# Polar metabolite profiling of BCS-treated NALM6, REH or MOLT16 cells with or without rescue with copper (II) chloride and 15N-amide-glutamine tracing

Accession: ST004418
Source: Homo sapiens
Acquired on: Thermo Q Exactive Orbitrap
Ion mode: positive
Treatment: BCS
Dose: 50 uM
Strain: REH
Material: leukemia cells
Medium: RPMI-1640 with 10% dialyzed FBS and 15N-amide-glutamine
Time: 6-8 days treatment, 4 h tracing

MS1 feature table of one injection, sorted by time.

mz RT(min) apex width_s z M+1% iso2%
216.086 9.99 4.1e5 25 - - -
699.059 9.99 2.2e5 12 - - -
177.066 9.99 1.9e5 19 - - -
476.114 9.99 1.5e5 22 - - -
136.040 9.99 1.3e5 19 - - -
200.184 9.99 1.2e5 22 - - -
166.062 10.01 8.7e5 26 - - -
489.114 10.01 5.1e5 13 1 34 -
234.097 10.01 2.8e5 42 - - -
431.074 10.01 2.4e5 13 - - -
198.076 10.01 1.8e5 25 - - -
378.149 10.01 1.8e5 23 - - -
953.148 10.01 1.5e5 16 - - -
198.186 10.01 1.5e5 28 - - -
321.044 10.04 5.3e5 12 - - -
602.156 10.04 5.3e5 16 1 23 -
154.050 10.04 2.0e5 61 - - -
277.054 10.04 1.9e5 16 - - -
379.058 10.04 1.7e5 31 - - -
150.027 10.04 1.6e5 104 - - -
143.034 10.04 1.5e5 15 - - -
162.055 10.06 8.9e5 28 - - -
448.047 10.06 5.4e5 15 - - -
338.083 10.06 3.7e5 15 - - -
277.149 10.06 3.0e5 12 - - -
315.058 10.06 2.7e5 19 - - -
391.133 10.06 2.6e5 39 - - -
494.126 10.06 2.6e5 20 - - -
346.069 10.06 2.1e5 16 - - -
97.028 10.06 1.9e5 9 - - -
187.024 10.06 1.8e5 23 - - -
377.165 10.06 1.5e5 31 - - -
295.101 10.06 1.4e5 10 - - -
499.063 10.09 6.7e5 22 1 22 -
321.053 10.09 3.9e5 15 - - -
344.107 10.09 3.8e5 31 - - -
74.024 10.09 3.4e5 12 - - -
792.125 10.09 3.0e5 10 - - -
365.118 10.09 2.9e5 38 - - -
259.033 10.09 2.2e5 16 - - -
820.114 10.09 1.6e5 9 - - -
90.091 10.09 1.3e5 35 - - -
374.118 10.09 1.2e5 22 - - -
788.611 10.09 9.8e4 15 - - -
341.062 10.11 6.5e5 15 - - -
72.044 10.11 6.3e5 10 - - -
83.060 10.11 4.7e5 116 - - -
273.118 10.11 2.5e5 17 - - -
97.028 10.11 2.4e5 20 - - -
314.052 10.11 2.0e5 13 - - -
146.165 10.11 1.7e5 13 - - -
181.061 10.11 1.5e5 16 - - -
174.076 10.11 1.1e5 13 - - -
302.086 10.14 8.6e5 15 - - -
338.036 10.14 7.9e5 15 - - -
259.092 10.14 2.9e5 26 - - -
361.134 10.14 1.6e5 36 - - -
774.143 10.14 1.6e5 6 - - -
481.119 10.16 8.8e5 10 - - -
611.083 10.16 3.0e5 16 - - -
148.054 10.16 2.3e5 13 - - -
436.107 10.16 1.8e5 28 - - -
296.063 10.18 7.3e5 19 - - -
204.087 10.18 5.8e5 19 - - -
74.024 10.18 5.2e5 6 - - -
215.102 10.18 4.4e5 31 - - -
189.196 10.18 1.9e5 59 - - -
260.052 10.18 1.5e5 7 - - -
965.094 10.18 1.5e5 6 - - -
256.263 10.18 1.5e5 32 - - -
450.018 10.18 1.3e5 17 - - -
354.010 10.18 1.2e5 10 - - -
115.123 10.18 1.1e5 13 - - -
303.081 10.21 6.8e5 31 - - -
184.082 10.21 3.7e5 17 - - -
631.065 10.21 2.6e5 15 - - -
341.096 10.21 2.4e5 15 - - -
626.109 10.21 2.2e5 10 - - -
203.103 10.21 2.1e5 17 - - -
103.039 10.21 1.7e5 20 - - -
350.088 10.21 1.6e5 26 - - -
74.060 10.21 1.6e5 29 - - -
128.144 10.21 1.6e5 31 - - -
190.108 10.21 1.5e5 40 - - -
85.048 10.21 1.3e5 12 - - -
345.139 10.21 1.2e5 9 - - -
166.081 10.23 9.3e5 20 - - -
72.044 10.23 9.0e5 7 - - -
166.127 10.23 5.6e5 20 - - -
138.055 10.23 4.5e5 20 - - -
385.069 10.23 3.7e5 13 - - -
276.118 10.23 2.7e5 17 - - -
461.064 10.23 1.6e5 28 - - -
335.057 10.23 1.6e5 9 - - -
189.087 10.23 1.5e5 10 - - -
359.107 10.23 1.3e5 7 - - -
73.028 10.23 1.1e5 17 - - -
241.081 10.23 1.1e5 9 - - -
608.089 10.26 6.9e5 13 - - -
205.082 10.26 5.3e5 29 - - -
